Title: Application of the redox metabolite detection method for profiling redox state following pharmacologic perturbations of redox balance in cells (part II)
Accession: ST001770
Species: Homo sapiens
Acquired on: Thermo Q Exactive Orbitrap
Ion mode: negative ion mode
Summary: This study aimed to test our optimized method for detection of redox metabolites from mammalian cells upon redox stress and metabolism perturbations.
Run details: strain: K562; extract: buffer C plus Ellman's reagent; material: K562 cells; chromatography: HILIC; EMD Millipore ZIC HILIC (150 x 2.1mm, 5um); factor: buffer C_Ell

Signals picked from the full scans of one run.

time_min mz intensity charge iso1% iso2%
9.39 116.007 3.6e6 - - -
9.39 175.000 2.8e6 - - -
9.39 175.086 2.7e6 - - -
9.39 112.988 1.9e6 - - -
9.42 175.018 1.8e7 - - -
9.42 359.043 8.5e6 1 14 -
9.42 375.003 1.6e6 1 17 -
9.46 373.040 6.0e6 1 19 4
9.46 175.009 2.2e6 - - -
9.46 358.047 2.0e6 - - -
9.46 175.041 1.8e6 - - -
9.49 175.036 4.8e6 - - -
9.49 254.991 4.2e6 1 8 1
9.49 135.030 3.5e6 - - -
9.53 406.009 3.4e6 1 15 2
9.53 94.981 1.6e6 - - -
9.53 229.977 1.5e6 1 16 7
9.57 134.047 1.1e6 - - -
9.59 534.123 3.0e6 1 19 5
9.59 385.063 2.1e6 1 13 6
9.60 368.056 1.2e6 1 32 1
9.64 165.020 9.1e6 1 10 -
9.64 214.049 5.0e6 - - -
9.64 74.025 3.9e6 - - -
9.64 104.035 2.8e6 - - -
9.67 96.970 3.3e7 - - -
9.67 182.059 3.0e7 1 5 1
9.67 244.059 2.9e7 1 7 1
9.67 280.036 4.4e6 1 6 2
9.67 130.051 3.7e6 - - -
9.67 122.985 3.3e6 - - -
9.67 152.012 2.1e6 - - -
9.67 154.028 1.3e6 - - -
9.67 358.092 1.1e6 1 12 1
9.69 427.126 1.3e6 - - -
9.69 548.191 1.1e6 1 26 2
9.71 146.046 1.5e8 1 5 1
9.71 102.056 8.5e6 1 4 -
9.71 329.113 6.0e6 1 12 2
9.71 168.043 2.3e6 - - -
9.71 695.248 1.2e6 1 16 4
9.74 174.041 1.5e8 1 5 1
9.74 128.035 1.8e7 1 6 -
9.74 130.051 6.6e6 1 7 -
9.74 350.074 4.3e6 1 16 3
9.74 114.020 1.8e6 - - -
9.78 78.959 3.3e6 - - -
9.85 686.125 2.8e6 1 26 11
9.92 503.055 1.1e8 1 20 7
9.92 304.061 5.0e7 1 10 4
9.92 153.997 4.1e7 1 6 4
9.92 132.030 2.7e7 1 4 1
9.92 251.024 2.2e6 2 22 -
9.96 171.007 7.0e6 1 4 -
9.96 347.039 2.2e6 1 12 8
9.99 385.063 1.6e6 - - -
10.05 426.023 5.0e6 1 11 5
10.07 337.056 2.1e7 1 9 2
10.07 714.095 1.1e6 1 24 11
10.10 210.029 2.5e7 1 5 1
10.10 135.030 4.6e6 - - -
10.10 192.018 2.7e6 1 4 -
10.10 548.092 1.4e6 1 15 5
10.12 421.065 4.9e6 1 9 2
10.14 323.029 1.7e6 1 11 2
10.16 277.944 1.5e7 1 7 9
10.16 273.038 1.6e6 - - -
10.17 606.076 2.9e7 1 19 5
10.17 117.019 9.0e6 1 5 1
10.17 302.534 3.5e6 2 19 -
10.23 361.019 3.0e6 1 10 4
10.25 168.991 2.1e6 - - -
10.39 191.020 1.5e7 1 7 1
10.39 147.030 1.0e7 - - -
10.39 209.031 3.1e6 1 7 -
10.39 383.048 1.3e6 1 16 -
10.43 129.019 8.0e6 1 6 -
10.43 145.014 6.1e6 1 5 1
10.43 87.009 3.1e6 1 3 -
10.43 101.024 3.0e6 1 4 -
10.43 94.981 1.5e6 - - -
10.43 401.058 1.3e6 1 14 5
10.46 75.009 1.3e6 - - -
10.50 163.025 1.9e6 1 5 -
10.53 96.970 7.9e6 - - -
10.53 277.944 2.1e6 1 7 10
10.57 229.012 3.6e6 1 7 1
10.57 326.989 1.8e6 1 9 3
10.61 78.959 7.5e6 - - -
10.61 245.972 7.0e6 1 7 5
10.64 96.970 5.4e7 1 0 1
10.64 414.847 3.1e6 1 5 3
10.66 512.823 2.8e6 1 7 5
10.66 412.883 1.9e6 1 0 4
10.68 194.947 4.1e7 - - -
10.68 176.936 2.8e7 - - -
10.68 292.924 7.1e6 1 0 -
10.68 314.906 2.7e6 1 0 -
10.68 115.004 2.4e6 - - -
10.68 158.926 1.6e6 - - -
10.68 216.929 1.3e6 - - -
10.68 134.018 1.1e6 - - -
10.72 221.060 3.8e6 1 7 4
10.72 333.060 2.8e6 1 10 3
10.77 275.022 2.0e6 1 9 -
10.79 133.014 8.9e7 - - -
10.79 168.991 2.6e6 - - -
10.79 89.024 1.2e6 - - -
10.79 480.983 1.1e6 1 14 1
10.82 179.056 7.2e7 1 7 1
10.82 259.023 4.5e6 1 8 -
10.82 161.046 4.2e6 1 7 -
10.82 357.000 2.6e6 1 7 4
10.82 266.968 1.3e6 1 3 -
10.84 277.033 3.4e6 1 7 2
10.86 105.019 2.9e6 - - -
10.92 289.033 2.7e6 1 7 2
10.93 383.027 2.3e6 1 7 3
10.97 285.050 1.5e7 1 8 2
11.00 505.989 3.5e7 1 11 3
11.00 263.475 4.0e6 2 22 -
11.02 527.958 5.3e6 1 26 15
11.02 426.023 4.2e6 1 12 3
11.08 135.030 4.4e7 1 5 1
11.08 207.015 1.2e7 1 7 -
11.10 565.049 2.6e7 1 17 5
11.10 402.996 3.2e6 1 10 2
11.11 282.020 1.7e6 2 21 -
11.15 423.023 5.6e6 1 14 3
11.15 422.027 1.5e6 - - -
11.29 128.035 1.6e6 - - -
11.29 121.030 1.1e6 - - -
11.33 259.023 6.4e6 1 7 2
11.33 303.084 4.9e6 1 12 2
11.33 425.081 2.1e6 1 15 10
11.33 285.073 1.3e6 1 13 -
11.38 393.008 3.7e6 1 10 3
11.40 184.986 8.4e6 1 3 2
11.40 370.979 1.5e6 1 6 2
11.44 94.981 1.1e6 - - -
11.47 165.020 2.4e6 - - -
11.47 261.949 1.6e6 1 8 9
11.55 118.999 1.2e6 1 4 -
11.77 78.959 1.6e6 - - -
11.80 166.975 5.3e6 1 3 -
11.80 305.069 1.3e6 2 26 -
11.84 611.148 4.6e6 1 24 10
11.84 165.041 3.1e6 - - -
11.84 209.031 2.1e6 - - -
11.95 88.988 3.7e6 1 2 -
11.98 96.960 3.1e6 - - -
12.06 482.962 2.3e7 1 10 -
12.06 504.930 3.6e6 1 24 17
12.06 251.962 2.6e6 2 23 -
12.06 402.996 2.0e6 1 10 3
12.09 96.960 3.3e7 - - -
12.13 194.928 2.8e7 1 0 9
12.13 129.019 1.8e6 1 6 -
12.13 111.009 1.3e6 - - -
12.15 290.968 1.4e6 1 8 2
12.16 173.009 2.9e6 1 7 -
12.16 216.910 1.3e6 - - -
12.24 111.009 2.5e6 1 5 -
12.27 191.020 3.7e7 1 7 1
12.27 338.989 5.7e6 1 7 3
12.27 96.970 1.9e6 - - -
12.27 154.015 1.5e6 1 7 -
12.31 216.981 1.3e6 1 7 5
12.42 481.978 3.8e6 1 10 3
12.64 123.999 6.3e6 - - -
12.71 197.977 3.4e6 - - -
12.74 197.987 5.3e8 1 8 4
12.74 153.997 6.1e7 1 6 5
12.74 106.996 1.1e7 1 7 4
12.74 152.989 8.5e6 1 5 5
12.74 122.991 3.5e6 1 7 22
12.74 198.986 2.8e6 - - -
12.74 418.963 1.3e6 1 19 12
12.78 108.004 4.2e6 - - -
12.78 197.996 4.0e6 - - -
12.78 151.994 3.4e6 1 5 12
12.78 197.994 3.3e6 - - -
12.78 110.991 1.7e6 - - -
12.78 107.991 1.2e6 - - -
12.85 197.978 3.2e6 - - -
12.85 219.969 1.1e6 1 8 -
13.03 579.029 4.3e6 1 19 6
13.07 216.015 2.2e6 1 9 -
13.18 453.067 2.5e6 1 14 3
13.18 226.030 1.2e6 2 14 -
13.25 128.035 1.3e6 - - -
13.33 198.004 1.1e6 1 8 -
13.54 145.098 1.9e6 1 6 -
13.58 128.035 1.2e6 - - -
13.65 320.063 1.2e7 1 12 2
13.65 302.052 4.9e6 1 12 2
13.87 94.981 1.1e6 - - -
13.94 128.035 1.2e6 - - -
14.05 175.025 4.6e6 1 7 1
14.12 521.328 4.3e6 1 22 3
14.12 695.444 1.9e6 1 30 6
14.12 156.078 1.1e6 - - -
14.16 173.105 5.2e7 1 7 -
14.16 131.083 9.8e6 1 6 1
14.16 347.217 2.9e6 1 13 -
14.30 369.199 2.6e6 - - -
14.30 195.087 1.2e6 - - -
14.30 128.035 1.2e6 - - -
14.49 128.035 1.2e6 - - -
15.62 410.961 5.2e6 1 15 8
16.31 128.035 1.1e6 - - -
18.83 140.978 9.9e6 - - -
18.83 166.957 7.8e6 - - -
18.90 295.907 1.8e6 - - -
18.93 347.886 1.4e7 - - -
18.93 559.816 2.4e6 - - -
18.93 368.384 1.1e6 2 72 -
18.95 632.795 2.0e6 - - -
18.95 665.781 1.7e6 1 13 -
18.97 228.932 8.2e7 1 3 2
18.97 188.939 7.8e7 - - -
18.97 122.968 5.8e7 - - -
18.97 294.904 4.9e7 - - -
18.97 334.896 4.7e7 1 4 2
18.97 400.868 4.5e7 1 5 -
18.97 162.960 3.6e7 - - -
18.97 440.861 2.1e7 1 5 3
18.97 206.950 1.4e7 - - -
18.97 367.882 1.3e7 1 6 -
18.97 140.978 1.2e7 - - -
18.97 612.799 1.2e7 1 7 3
18.97 506.832 1.1e7 1 5 3
18.97 166.957 1.1e7 - - -
18.97 312.914 7.5e6 1 4 3
18.97 824.729 6.6e6 - - -
18.97 546.825 6.6e6 1 6 4
18.97 930.694 3.2e6 1 15 -
18.97 718.765 3.0e6 - - -
18.97 579.812 2.2e6 1 13 -
18.97 348.388 1.2e6 2 62 -
18.97 771.748 1.2e6 - - -
19.00 100.986 2.6e7 1 1 1
19.00 268.924 9.8e6 1 2 2
19.00 184.968 5.0e6 - - -
19.00 144.976 2.6e6 - - -
19.00 96.988 1.9e6 - - -
19.00 685.779 1.8e6 1 9 -
19.00 272.922 1.4e6 - - -
19.00 401.370 1.2e6 - - -
19.04 189.943 1.7e6 - - -
19.47 244.906 1.3e6 1 2 7
19.51 204.913 2.6e6 1 2 7
19.54 260.880 1.2e6 1 3 13
19.58 138.942 2.9e6 1 1 7
19.58 182.931 1.1e6 - - -
19.62 220.887 5.8e6 - - -
19.62 276.854 2.4e6 1 3 2
19.69 358.800 1.6e6 1 3 27
19.73 116.960 2.8e7 1 1 8
19.73 160.950 8.0e6 1 3 7
19.73 154.916 7.6e6 1 1 16
19.73 198.905 7.0e6 1 2 -
19.73 292.828 6.5e6 - - -
19.76 236.861 2.3e7 - - -
19.76 238.859 5.1e6 - - -
19.76 374.774 4.2e6 1 4 35
19.76 430.740 1.8e6 - - -
19.76 512.686 1.2e6 1 7 54
19.78 294.826 1.8e6 1 3 11
19.80 72.970 8.6e6 - - -
19.80 336.818 3.2e6 1 4 -
19.91 72.970 7.3e6 - - -
